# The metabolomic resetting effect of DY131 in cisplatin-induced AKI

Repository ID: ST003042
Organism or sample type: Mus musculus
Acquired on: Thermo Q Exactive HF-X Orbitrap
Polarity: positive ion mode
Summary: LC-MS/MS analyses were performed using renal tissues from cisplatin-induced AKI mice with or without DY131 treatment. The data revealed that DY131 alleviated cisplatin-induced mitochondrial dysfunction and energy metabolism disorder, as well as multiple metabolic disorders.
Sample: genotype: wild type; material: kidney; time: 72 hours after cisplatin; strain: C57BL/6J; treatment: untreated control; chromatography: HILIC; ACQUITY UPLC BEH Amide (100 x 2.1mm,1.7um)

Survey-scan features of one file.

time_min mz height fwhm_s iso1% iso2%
3.81 160.0 3.9e4 5 - -
3.81 252.2 3.4e4 7 - -
3.81 240.2 2.7e4 6 - -
3.82 313.3 3.5e5 5 - -
3.82 436.3 1.5e5 6 - -
3.82 476.3 1.2e5 4 - -
3.82 163.1 9.3e4 11 - -
3.82 272.1 8.7e4 7 - -
3.82 212.1 4.7e4 9 - -
3.82 209.1 4.5e4 8 - -
3.82 80.0 4.5e4 9 - -
3.82 109.1 4.1e4 8 - -
3.82 238.1 2.2e4 7 - -
3.82 244.1 2.0e4 6 - -
3.84 452.3 2.0e5 3 - -
3.84 267.1 8.2e4 4 - -
3.84 127.1 2.9e4 8 - -
3.84 234.2 2.5e4 7 - -
3.85 120.1 2.6e5 6 - -
3.85 108.1 7.9e4 10 - -
3.85 119.0 7.0e4 7 - -
3.85 180.1 3.4e4 7 - -
3.85 161.1 2.1e4 6 - -
3.87 248.2 3.2e5 4 - -
3.87 388.3 2.7e5 4 - -
3.87 310.2 2.0e5 6 - -
3.87 164.0 1.9e5 4 - -
3.87 386.3 1.6e5 5 - -
3.87 231.1 1.2e5 6 - -
3.87 250.1 1.0e5 4 - -
3.87 167.0 8.0e4 11 - -
3.87 118.1 6.8e4 10 - -
3.87 217.1 6.6e4 5 - -
3.87 225.0 6.0e4 11 - -
3.87 134.0 5.1e4 6 - -
3.87 154.0 4.6e4 6 - -
3.87 235.1 2.7e4 6 - -
3.89 175.1 2.6e5 4 - -
3.89 384.3 1.1e5 4 - -
3.89 140.1 8.5e4 8 - -
